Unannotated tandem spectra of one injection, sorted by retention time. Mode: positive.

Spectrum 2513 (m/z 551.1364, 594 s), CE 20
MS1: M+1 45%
# dominant [over 50%]
323.081 263.063

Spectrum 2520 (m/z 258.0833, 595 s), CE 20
# dominant [over 50%]
127.049 90.055

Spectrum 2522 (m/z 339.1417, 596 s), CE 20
# dominant [over 50%]
169.034
# minor [5 to 20%]
170.037
# trace [up to 5%]
177.085

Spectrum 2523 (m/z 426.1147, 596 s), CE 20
# dominant [over 50%]
90.055

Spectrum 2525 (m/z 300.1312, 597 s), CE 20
# dominant [over 50%]
120.065
# major [20 to 50%]
74.060
# minor [5 to 20%]
102.055
# trace [up to 5%]
121.068

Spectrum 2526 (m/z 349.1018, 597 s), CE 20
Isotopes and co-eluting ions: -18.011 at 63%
# dominant [over 50%]
169.034
# minor [5 to 20%]
170.036
# trace [up to 5%]
85.028

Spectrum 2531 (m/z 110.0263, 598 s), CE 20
# dominant [over 50%]
95.061

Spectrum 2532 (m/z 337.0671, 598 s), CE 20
# dominant [over 50%]
169.034
# minor [5 to 20%]
170.037
# trace [up to 5%]
177.086

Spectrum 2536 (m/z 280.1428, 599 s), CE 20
# dominant [over 50%]
262.128 216.123
# major [20 to 50%]
120.065

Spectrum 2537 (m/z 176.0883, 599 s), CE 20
# dominant [over 50%]
118.086

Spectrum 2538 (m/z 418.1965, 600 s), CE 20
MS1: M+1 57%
# dominant [over 50%]
418.195

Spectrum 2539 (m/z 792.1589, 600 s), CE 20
# dominant [over 50%]
120.066

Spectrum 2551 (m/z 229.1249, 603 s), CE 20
# dominant [over 50%]
70.065
# minor [5 to 20%]
229.127 132.065 169.033 114.066 166.096

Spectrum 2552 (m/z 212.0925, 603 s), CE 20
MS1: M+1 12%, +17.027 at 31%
# dominant [over 50%]
212.095
# major [20 to 50%]
123.010
# minor [5 to 20%]
90.092

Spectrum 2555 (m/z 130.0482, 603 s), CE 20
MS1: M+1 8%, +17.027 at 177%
# dominant [over 50%]
84.045
# major [20 to 50%]
83.060
# minor [5 to 20%]
72.081

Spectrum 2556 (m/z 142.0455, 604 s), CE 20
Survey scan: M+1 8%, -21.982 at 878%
# dominant [over 50%]
101.008

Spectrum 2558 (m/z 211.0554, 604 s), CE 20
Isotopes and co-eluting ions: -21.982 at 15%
# dominant [over 50%]
197.093

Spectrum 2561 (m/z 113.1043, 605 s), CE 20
# dominant [over 50%]
113.107

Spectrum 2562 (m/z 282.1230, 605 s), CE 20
# dominant [over 50%]
262.130

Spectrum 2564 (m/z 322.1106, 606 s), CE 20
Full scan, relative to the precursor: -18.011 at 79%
# dominant [over 50%]
142.046

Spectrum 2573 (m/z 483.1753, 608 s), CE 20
# dominant [over 50%]
191.039 337.099

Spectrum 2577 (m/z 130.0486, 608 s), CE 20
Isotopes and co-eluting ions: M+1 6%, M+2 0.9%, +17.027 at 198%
# dominant [over 50%]
84.045
# minor [5 to 20%]
130.048 85.047
# trace [up to 5%]
85.029 86.095

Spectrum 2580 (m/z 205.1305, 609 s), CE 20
# dominant [over 50%]
85.029

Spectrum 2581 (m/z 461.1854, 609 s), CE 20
# dominant [over 50%]
315.116
# major [20 to 50%]
147.074

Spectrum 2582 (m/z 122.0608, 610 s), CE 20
# dominant [over 50%]
74.060

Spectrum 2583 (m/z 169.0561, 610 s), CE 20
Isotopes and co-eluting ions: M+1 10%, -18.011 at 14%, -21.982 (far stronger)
# dominant [over 50%]
124.086
# minor [5 to 20%]
109.077 83.061 96.069

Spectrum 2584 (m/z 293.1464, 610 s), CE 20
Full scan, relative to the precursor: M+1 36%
# dominant [over 50%]
147.075 130.049
# minor [5 to 20%]
84.045 101.071 148.078
# trace [up to 5%]
131.052

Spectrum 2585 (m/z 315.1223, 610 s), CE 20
# dominant [over 50%]
169.057
# major [20 to 50%]
151.046
# minor [5 to 20%]
152.029

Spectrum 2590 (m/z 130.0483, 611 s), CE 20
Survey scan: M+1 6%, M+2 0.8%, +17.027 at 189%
# dominant [over 50%]
84.045
# minor [5 to 20%]
130.049 85.048
# trace [up to 5%]
85.029

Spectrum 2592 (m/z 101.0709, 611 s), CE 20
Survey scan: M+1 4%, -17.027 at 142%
# dominant [over 50%]
84.045

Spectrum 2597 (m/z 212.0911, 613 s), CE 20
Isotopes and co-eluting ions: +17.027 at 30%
# dominant [over 50%]
212.094
# minor [5 to 20%]
90.091 72.081 123.011

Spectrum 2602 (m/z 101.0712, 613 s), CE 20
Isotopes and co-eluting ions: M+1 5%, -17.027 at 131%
# dominant [over 50%]
84.045

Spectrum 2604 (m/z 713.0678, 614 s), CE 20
# dominant [over 50%]
338.052 340.049 499.060
# major [20 to 50%]
446.055 391.055 444.059 393.052 179.039 336.055 501.056 177.042 497.063 342.047 448.053
# minor [5 to 20%]
395.050 71.037 285.048 88.064

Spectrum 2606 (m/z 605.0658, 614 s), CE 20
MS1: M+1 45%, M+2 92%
# dominant [over 50%]
169.056

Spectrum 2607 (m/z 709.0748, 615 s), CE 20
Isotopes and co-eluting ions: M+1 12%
# dominant [over 50%]
338.051 336.055 444.057
# major [20 to 50%]
340.048 497.060 391.054 177.042 446.056 499.058 393.052 179.039 442.061 389.057
# minor [5 to 20%]
495.064 552.063 71.037 285.048 551.065

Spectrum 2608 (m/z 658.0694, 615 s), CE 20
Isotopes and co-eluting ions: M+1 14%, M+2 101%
# dominant [over 50%]
338.051

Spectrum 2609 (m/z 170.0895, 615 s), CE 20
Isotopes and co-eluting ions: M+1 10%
# dominant [over 50%]
124.087
# minor [5 to 20%]
109.077 96.068 83.061 97.077 170.091 84.045

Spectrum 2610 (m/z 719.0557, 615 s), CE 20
# dominant [over 50%]
342.045 340.049
# major [20 to 50%]
448.053 503.053 450.049 344.043 501.056 338.052 395.048 393.052 397.046 179.040
# minor [5 to 20%]
505.046 446.054 181.036 287.047 177.042 289.042

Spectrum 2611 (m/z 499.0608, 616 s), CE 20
# dominant [over 50%]
179.038 177.041

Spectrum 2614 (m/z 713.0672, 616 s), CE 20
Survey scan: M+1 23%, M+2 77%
# dominant [over 50%]
338.052 179.039 177.042 340.049 446.055 499.058
# major [20 to 50%]
393.052 391.055 444.058 501.056 552.064 448.053 336.055 553.062 497.061 71.037 342.046 181.037

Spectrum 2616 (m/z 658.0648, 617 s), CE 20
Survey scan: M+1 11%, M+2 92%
# dominant [over 50%]
338.050 340.049

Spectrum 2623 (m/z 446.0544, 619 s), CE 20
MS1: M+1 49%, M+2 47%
# dominant [over 50%]
179.039 177.041 285.050

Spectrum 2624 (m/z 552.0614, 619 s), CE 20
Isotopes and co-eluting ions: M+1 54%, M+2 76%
# dominant [over 50%]
338.052 340.051 177.043
# major [20 to 50%]
339.051 336.056 337.055 179.039 71.037 446.059 285.046 392.053
# minor [5 to 20%]
342.045 181.036 283.048 393.052 341.049 391.054

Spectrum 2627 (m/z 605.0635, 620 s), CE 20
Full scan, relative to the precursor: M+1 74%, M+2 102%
# dominant [over 50%]
338.054 340.050

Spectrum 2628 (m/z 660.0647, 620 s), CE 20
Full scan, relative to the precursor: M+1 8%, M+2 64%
# dominant [over 50%]
338.051

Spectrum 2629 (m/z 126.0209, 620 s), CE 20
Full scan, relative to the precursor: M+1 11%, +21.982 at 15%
# dominant [over 50%]
126.021 84.045

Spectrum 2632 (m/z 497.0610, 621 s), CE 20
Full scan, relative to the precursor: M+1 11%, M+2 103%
# dominant [over 50%]
86.097

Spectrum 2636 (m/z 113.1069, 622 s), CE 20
# dominant [over 50%]
113.107 70.066

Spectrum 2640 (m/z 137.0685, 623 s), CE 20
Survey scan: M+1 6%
# dominant [over 50%]
137.069
# major [20 to 50%]
94.065

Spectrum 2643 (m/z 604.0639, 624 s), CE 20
# dominant [over 50%]
338.053

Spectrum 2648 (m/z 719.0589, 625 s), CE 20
# dominant [over 50%]
342.046 340.048
# major [20 to 50%]
448.052 503.051 338.050 395.050 450.051 344.042 501.056 179.039 393.052
# minor [5 to 20%]
397.047 505.050 446.057 181.036 287.045 289.042 452.045

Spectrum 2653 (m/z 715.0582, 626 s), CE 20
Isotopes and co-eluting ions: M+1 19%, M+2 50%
# dominant [over 50%]
340.048 338.051 446.055
# major [20 to 50%]
393.052 501.056 448.052 179.039 499.058 342.046 391.055 177.042 395.049 444.058 503.053
# minor [5 to 20%]
336.054 553.062 554.058 71.037

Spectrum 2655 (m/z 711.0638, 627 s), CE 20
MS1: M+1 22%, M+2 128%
# dominant [over 50%]
338.051 340.048
# major [20 to 50%]
446.054 336.055 444.058 177.042 499.058 391.054 497.061 179.039 393.051 501.057
# minor [5 to 20%]
553.061 552.062 448.052 71.037 389.058 342.045

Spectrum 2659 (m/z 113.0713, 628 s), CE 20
# dominant [over 50%]
70.065

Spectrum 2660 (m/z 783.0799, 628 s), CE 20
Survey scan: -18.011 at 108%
# dominant [over 50%]
410.062 143.047 516.068 408.066
# major [20 to 50%]
518.069 571.071 412.059 463.065 126.022 569.074 573.063

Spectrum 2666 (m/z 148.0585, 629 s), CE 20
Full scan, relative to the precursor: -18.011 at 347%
# dominant [over 50%]
84.045
# major [20 to 50%]
130.048
# minor [5 to 20%]
102.055
# trace [up to 5%]
85.048 101.071 85.028

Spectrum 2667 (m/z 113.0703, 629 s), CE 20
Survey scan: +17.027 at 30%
# dominant [over 50%]
70.065

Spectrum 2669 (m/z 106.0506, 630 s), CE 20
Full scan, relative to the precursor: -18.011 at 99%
# dominant [over 50%]
88.039

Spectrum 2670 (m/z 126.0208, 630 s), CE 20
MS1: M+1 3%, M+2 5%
# dominant [over 50%]
126.021 108.011

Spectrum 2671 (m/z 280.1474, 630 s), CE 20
# dominant [over 50%]
262.128
# major [20 to 50%]
216.121 72.081 133.059 244.117
# minor [5 to 20%]
263.131 84.081 130.085 118.086 148.059 198.111 85.030 84.045 87.032 87.055

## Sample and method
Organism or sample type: Homo sapiens
Acquired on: Bruker Impact II QqTOF
Study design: Serum metabolomics of adults with NAFLD-related cirrhosis, grouped as compensated or decompensated at baseline. The study asks whether serum metabolic signatures support gut microbial signatures of hepatic decompensation.
Run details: method: HILIC; SeQuant ZIC-pHILIC Column; Bruker Impact II QqTOF; material: serum; clinical group: compensated NAFLD-related cirrhosis; chromatography: HILIC; SeQuant ZIC-pHILIC Column
Title: Cirrhosis-related metabolomics study
Repository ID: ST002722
